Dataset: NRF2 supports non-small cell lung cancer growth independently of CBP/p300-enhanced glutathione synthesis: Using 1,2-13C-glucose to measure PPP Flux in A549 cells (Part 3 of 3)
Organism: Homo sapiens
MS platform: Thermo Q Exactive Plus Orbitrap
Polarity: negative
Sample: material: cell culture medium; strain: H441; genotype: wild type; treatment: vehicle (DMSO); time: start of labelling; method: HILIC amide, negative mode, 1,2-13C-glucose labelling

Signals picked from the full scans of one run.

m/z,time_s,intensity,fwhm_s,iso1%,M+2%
99.924,30,8.6e4,5,-,-
146.907,31,1.1e5,3,-,-
130.991,32,1.0e6,3,-,-
286.912,32,1.5e5,33,-,-
354.086,32,1.3e5,2,-,-
196.902,32,8.0e4,9,-,-
61.989,32,9.8e4,4,-,-
285.271,32,7.9e4,5,-,-
62.003,32,1.4e5,8,-,-
68.013,32,1.4e5,7,-,-
135.970,33,1.1e6,5,-,-
157.122,33,5.2e5,27,-,-
299.006,33,7.2e4,22,-,-
130.991,33,9.5e5,3,-,-
127.000,33,9.3e5,2,-,-
101.060,33,5.5e5,25,-,-
134.046,33,1.6e5,35,-,-
298.060,33,9.8e4,4,-,-
116.971,33,1.1e5,3,-,-
369.097,34,7.5e4,12,-,-
119.016,34,1.1e6,5,-,-
69.008,34,6.6e5,15,-,-
348.042,34,9.4e4,7,-,-
117.927,34,7.0e5,8,-,-
121.943,34,1.1e5,20,-,-
116.971,34,1.1e5,4,-,-
156.997,35,2.2e5,116,-,-
146.907,35,1.1e5,3,-,-
112.984,35,5.9e5,32,-,-
61.971,35,1.3e5,8,-,-
61.985,35,1.2e5,9,-,-
248.948,35,1.0e5,22,-,-
119.016,35,1.2e6,4,-,-
97.039,35,1.5e5,30,-,-
135.970,36,1.0e6,1,3,-
169.086,36,7.3e4,2,-,-
213.982,37,1.9e5,114,-,-
62.003,37,1.3e5,3,-,-
460.104,37,1.0e5,3,-,-
397.108,37,8.3e4,3,-,-
135.970,38,1.1e6,4,-,-
173.003,38,1.5e5,41,-,-
95.980,38,9.5e4,2,-,-
120.015,38,8.6e4,8,-,-
266.078,38,8.1e4,14,-,-
248.847,38,5.2e5,10,-,-
116.971,39,1.2e5,6,-,-
99.924,39,1.0e5,12,-,-
248.944,39,7.8e4,3,-,-
119.016,39,1.1e6,2,-,-
305.082,39,4.8e5,3,22,-
166.022,39,1.3e5,41,-,-
208.934,39,6.6e5,44,-,-
169.877,39,2.4e5,23,-,-
232.925,39,2.1e5,41,-,-
135.944,39,1.2e5,25,-,-
138.018,39,1.4e5,2,-,-
239.201,40,8.1e4,11,-,-
130.991,40,9.5e5,2,-,-
129.091,40,6.1e5,9,-,-
85.998,40,1.9e5,13,-,-
138.019,40,1.4e5,2,-,-
175.000,41,7.3e4,10,-,-
210.931,41,2.8e5,44,-,-
249.100,41,5.3e5,9,-,-
192.911,41,1.3e5,11,-,-
117.927,41,6.2e5,7,-,-
125.042,41,1.3e5,18,-,-
211.170,41,9.3e4,3,-,-
121.028,42,7.2e5,9,-,-
135.044,42,1.0e5,3,-,-
213.055,42,4.8e5,2,14,-
248.994,43,1.5e5,12,-,-
327.087,43,1.0e5,14,-,-
162.939,43,1.0e5,5,-,-
248.846,43,5.2e5,7,-,-
160.934,44,1.6e5,37,-,-
119.016,44,1.1e6,3,-,-
61.971,44,1.4e5,7,-,-
135.970,44,1.0e6,2,-,-
140.985,44,3.5e5,25,-,-
232.979,44,1.4e5,40,-,-
116.971,44,1.0e5,3,-,-
249.102,45,4.7e5,2,-,-
60.031,45,1.4e5,3,-,-
130.991,46,9.4e5,2,-,-
153.030,46,1.2e5,16,-,-
132.922,46,1.1e5,3,-,-
249.002,46,7.7e4,2,-,-
127.000,46,9.6e5,10,-,-
121.029,46,2.7e5,2,-,-
135.970,46,1.1e6,3,4,-
129.091,46,5.1e5,5,-,-
249.096,46,3.3e5,2,-,-
248.956,46,3.0e5,49,-,-
143.990,47,1.3e5,12,-,-
115.002,47,1.6e5,11,-,-
298.060,47,8.8e4,4,-,-
117.054,47,8.3e4,10,-,-
141.923,47,7.6e4,3,-,-
119.016,48,1.1e6,3,-,-
95.951,48,9.4e4,3,-,-
273.127,48,5.8e5,3,23,-
122.024,48,4.5e5,3,-,-
287.143,48,8.7e4,3,-,-
409.278,49,8.4e4,3,-,-
105.959,49,6.0e5,3,-,-
465.304,49,1.4e5,3,-,-
307.195,49,1.9e5,3,-,-
473.282,49,1.9e5,4,43,-
100.945,49,1.3e5,3,-,-
112.954,49,7.3e4,7,-,-
98.948,50,4.0e5,3,-,-
395.262,50,1.2e5,3,-,-
82.040,50,1.2e5,45,-,-
137.035,50,7.1e4,7,-,-
268.147,50,7.3e4,3,-,-
485.283,50,1.3e6,3,29,5
321.210,50,3.0e5,3,20,-
350.125,50,1.9e5,3,-,-
381.247,50,9.7e4,3,-,-
279.164,50,2.3e5,3,-,-
351.221,50,1.9e5,5,-,-
337.205,50,1.7e5,3,-,-
381.232,50,1.4e5,3,-,-
421.227,50,9.2e4,3,-,-
259.955,51,1.7e5,3,-,-
439.113,51,1.3e5,3,-,-
504.044,51,9.4e4,3,-,-
422.066,51,9.2e4,3,-,-
339.200,51,1.1e6,3,25,8
309.174,51,3.2e5,3,15,-
167.836,51,3.0e5,10,-,-
397.226,51,9.3e4,2,-,-
395.247,51,8.3e4,3,-,-
194.988,51,8.3e4,4,-,-
653.301,51,7.9e4,5,-,-
355.020,51,7.5e4,3,-,-
303.013,51,1.9e5,24,-,-
353.200,51,1.8e5,3,-,-
601.534,51,1.3e5,5,-,-
188.986,51,1.2e5,3,-,-
276.033,51,8.4e4,2,-,-
393.172,51,7.7e4,3,-,-
263.129,51,7.2e4,4,-,-
248.847,52,4.6e5,5,-,-
96.959,52,1.3e5,5,-,-
170.832,52,8.1e4,6,-,-
323.014,52,8.0e4,3,-,-
383.051,52,7.5e4,3,-,-
319.231,52,1.4e5,4,-,-
294.063,52,8.3e4,3,-,-
187.006,52,5.9e5,3,12,-
279.127,52,1.6e5,4,-,-
291.007,52,9.5e4,4,-,-
119.016,52,9.9e5,2,-,-
305.215,52,1.8e5,3,-,-
248.998,52,1.1e5,3,-,-
162.981,52,8.4e4,3,-,-
259.001,52,8.3e4,4,-,-
248.944,52,8.2e4,3,-,-
299.149,52,7.8e4,4,-,-
337.029,52,7.7e4,3,-,-
100.932,53,3.8e5,3,-,-
158.974,53,3.3e5,2,-,-
172.991,53,1.5e5,3,-,-
305.023,53,1.1e5,6,-,-
307.158,53,1.1e5,3,-,-
268.094,53,7.2e4,6,-,-
341.161,53,7.2e4,2,-,-
321.174,53,2.7e5,3,17,-
471.943,53,2.1e5,8,-,-
291.200,53,1.2e5,2,-,-
377.282,53,1.0e5,2,-,-
604.851,53,8.0e4,3,-,-
275.169,53,7.3e4,2,-,-
192.883,53,3.6e5,4,-,-
137.966,53,1.7e5,3,-,-
281.143,53,1.4e5,3,-,-
115.919,53,1.1e5,8,-,-
277.184,53,9.2e4,2,-,-
183.004,53,8.7e4,4,-,-
213.015,53,7.8e4,3,-,-
255.226,53,7.7e4,3,-,-
131.070,53,7.5e4,4,-,-
250.144,54,4.0e5,3,18,-
530.466,54,3.8e5,3,22,-
148.906,54,1.5e5,4,-,-
248.963,54,6.3e5,8,-,-
520.409,54,2.3e5,2,-,-
61.019,54,1.5e5,3,-,-
605.479,54,1.2e5,3,-,-
255.026,54,8.2e4,4,-,-
369.878,54,7.1e4,3,-,-
564.344,54,5.8e5,3,43,11
681.297,54,4.3e5,3,-,-
519.406,54,3.9e5,3,-,-
92.994,54,1.1e5,4,-,-
471.384,54,1.0e5,2,-,-
562.874,54,1.0e5,5,-,-
136.973,54,8.8e4,3,-,-
655.159,54,8.5e4,2,-,-
529.463,55,1.0e6,3,-,-
249.100,55,5.3e5,9,-,-
190.883,55,4.0e5,4,-,-
146.907,55,3.8e5,3,-,-
479.374,55,3.1e5,3,24,-
533.421,55,2.9e5,2,38,-
698.287,55,2.8e5,3,-,-
257.939,55,2.2e5,5,-,-
595.542,55,1.7e5,3,-,-
417.337,55,1.6e5,2,-,-
280.945,55,1.5e5,2,-,-
447.134,55,1.3e5,3,-,-
77.258,55,1.3e5,3,-,-
595.101,55,1.0e5,2,-,-
431.139,55,1.0e5,4,-,-
128.009,55,9.6e4,2,-,-
415.853,55,8.3e4,2,-,-
479.354,55,8.1e4,2,-,-
577.447,55,7.9e4,2,-,-
545.458,55,7.9e4,3,-,-
199.849,55,7.6e4,6,-,-
222.856,55,7.4e4,2,-,-
413.853,55,7.3e4,3,-,-
376.286,55,3.0e5,3,-,-
349.251,55,2.1e5,3,-,-
516.406,55,1.7e5,2,36,-
489.396,55,1.5e5,3,-,-
341.306,55,1.2e5,3,-,-
555.421,55,8.4e4,3,-,-
273.017,55,7.9e4,5,-,-
359.296,55,4.1e5,2,35,-
682.300,55,1.8e5,3,-,-
678.297,55,1.6e5,3,-,-
341.270,55,8.0e4,3,-,-
527.235,55,3.8e5,3,40,-
171.831,55,1.5e5,10,-,-
144.991,55,1.4e5,3,-,-
259.936,55,1.1e5,3,-,-
409.405,55,9.1e4,2,-,-
655.068,55,8.7e4,2,-,-
75.007,55,8.0e4,2,-,-
596.545,55,7.8e4,1,-,-
360.193,55,7.7e4,3,-,-
238.938,55,7.1e4,1,-,-
381.374,56,2.4e5,3,-,-
222.968,56,1.2e5,9,-,-
655.422,56,1.1e5,3,-,-
119.016,56,1.1e6,13,-,-
166.040,56,1.0e6,4,-,-
339.327,56,8.8e5,3,27,-
521.083,56,5.5e5,3,-,-
367.358,56,4.9e5,3,26,-
213.963,56,2.3e5,4,-,-
325.311,56,2.1e5,3,-,-
352.858,56,1.9e5,2,-,-
395.389,56,1.8e5,3,-,-
200.998,56,1.4e5,5,-,-
467.214,56,1.4e5,2,-,-
99.924,56,1.0e5,9,-,-
598.516,56,9.3e4,2,-,-
149.008,56,7.4e5,4,-,-
68.994,56,7.0e5,3,-,-
351.185,56,5.2e5,2,-,-
369.301,56,3.3e5,4,-,-
388.816,56,2.9e5,2,-,-
431.033,56,2.4e5,5,-,-
353.343,56,2.3e5,3,-,-
309.280,56,2.1e5,2,-,-
354.855,56,1.9e5,2,-,-
386.819,56,1.8e5,3,-,-
511.277,56,1.6e5,2,-,-
226.061,56,1.5e5,2,-,-
390.813,56,1.5e5,3,-,-
173.117,56,1.5e5,5,-,-
423.312,56,1.3e5,2,-,-
505.051,56,1.2e5,2,-,-
445.085,56,1.0e5,3,-,-
286.950,56,1.0e5,1,-,-
176.997,56,1.0e5,5,-,-
321.220,56,9.7e4,2,-,-
130.094,56,9.6e4,2,-,-
361.311,56,8.2e4,2,-,-
242.176,56,1.2e6,3,19,-
388.156,56,8.8e5,3,31,-
225.007,56,8.0e5,3,-,-
233.154,56,7.7e5,2,19,-
297.280,56,7.1e5,3,22,-
248.849,56,4.0e5,2,-,-
235.064,56,3.7e5,3,-,-
74.989,56,2.9e5,2,-,-
403.289,56,2.0e5,2,-,-
275.165,56,1.9e5,2,-,-
363.184,56,1.7e5,3,-,-
285.011,56,1.6e5,3,-,-
387.098,56,1.3e5,3,-,-
327.254,56,9.8e4,2,-,-
356.852,56,8.9e4,2,-,-
150.008,56,8.6e4,3,-,-
263.165,56,8.3e4,2,-,-
93.000,57,6.6e5,2,-,-
92.020,57,3.7e5,2,-,-
167.019,57,3.3e5,3,-,-
169.833,57,2.8e5,10,-,-
259.813,57,2.3e5,4,-,-
295.264,57,2.0e5,3,-,-
195.138,57,1.9e5,3,-,-
171.065,57,1.8e5,19,-,-
223.019,57,1.8e5,4,-,-
307.122,57,1.5e5,2,-,-
437.274,57,1.5e5,2,-,-
359.084,57,1.4e5,2,-,-
419.051,57,1.2e5,2,-,-
62.003,57,9.7e4,12,-,-
239.129,57,6.8e5,3,25,-
329.270,57,6.4e5,4,24,-
390.240,57,4.6e5,3,-,-
343.170,57,3.7e5,3,31,-
421.299,57,2.9e5,4,-,-
381.195,57,2.9e5,2,-,-
785.473,57,1.2e5,3,-,-
439.265,57,1.2e5,3,-,-
73.169,57,9.6e4,1,-,-
185.081,57,8.1e4,4,-,-
488.238,57,1.4e6,3,35,-
126.904,57,1.1e6,3,-,-
365.267,57,9.5e5,4,26,-
507.031,57,4.9e5,3,48,30
117.018,57,4.6e5,8,-,-
70.816,57,4.0e5,3,-,-
277.166,57,3.9e5,2,-,-
567.536,57,3.7e5,2,37,-
417.322,57,3.1e5,4,-,-
343.285,57,2.8e5,2,-,-
351.252,57,2.5e5,4,-,-
581.049,57,2.5e5,3,-,-
522.083,57,2.1e5,3,-,-
399.323,57,1.8e5,3,-,-
86.023,57,1.7e5,5,-,-
61.019,57,1.7e5,1,-,-
158.126,57,1.4e5,2,-,-
209.118,57,1.3e5,7,-,-
268.236,57,1.2e5,2,-,-
197.962,57,1.1e5,3,-,-
71.067,57,1.0e5,1,-,-
389.077,57,5.9e5,3,34,-
186.113,57,4.3e5,3,-,-
315.254,57,4.3e5,3,-,-
326.270,57,2.7e5,4,-,-
482.783,57,1.9e5,4,-,-
155.107,57,1.5e5,13,-,-
226.007,57,1.2e5,3,-,-
539.504,58,5.3e5,3,41,-
300.026,58,4.5e5,4,-,-
359.048,58,4.4e5,3,-,-
357.014,58,4.0e5,3,-,-
511.473,58,3.7e5,3,40,-
433.066,58,3.5e5,3,-,-
381.241,58,3.0e5,2,-,-
298.239,58,2.7e5,3,-,-
345.032,58,2.4e5,3,-,-
303.233,58,2.1e5,5,-,-
225.149,58,1.7e5,3,-,-
195.905,58,1.5e5,2,-,-
449.044,58,1.5e5,4,-,-
135.894,58,1.5e5,2,-,-
561.486,58,1.4e5,2,-,-
450.062,58,1.4e5,3,-,-
194.988,58,1.2e5,4,-,-
240.064,58,1.2e6,3,-,-
277.144,58,6.3e5,3,-,-
411.224,58,5.5e5,4,-,-
352.224,58,4.9e5,3,-,-
418.254,58,3.8e5,4,-,-
338.240,58,3.6e5,2,-,-
301.023,58,2.9e5,5,-,-
353.210,58,2.5e5,3,-,-
187.097,58,2.4e5,2,-,-
523.331,58,2.3e5,2,-,-
286.273,58,1.9e5,3,-,-
358.993,58,1.6e5,5,-,-
95.980,58,1.4e5,5,-,-
374.478,58,1.2e5,3,-,-
134.864,58,1.1e5,5,-,-
279.160,58,1.1e5,7,-,-
219.102,58,1.4e6,3,14,-
253.217,58,1.4e6,3,25,84
237.149,58,7.5e5,3,16,-
301.238,58,6.1e5,3,-,-
63.808,58,4.6e5,3,-,-
285.065,58,3.6e5,2,-,-
495.300,58,3.4e5,2,-,-
157.086,58,3.3e5,8,-,-
393.268,58,2.8e5,3,-,-
211.133,58,2.5e5,4,-,-
261.813,58,2.3e5,3,-,-
389.291,58,1.9e5,3,-,-
346.872,58,1.6e5,18,-,-
68.013,58,1.6e5,4,-,-
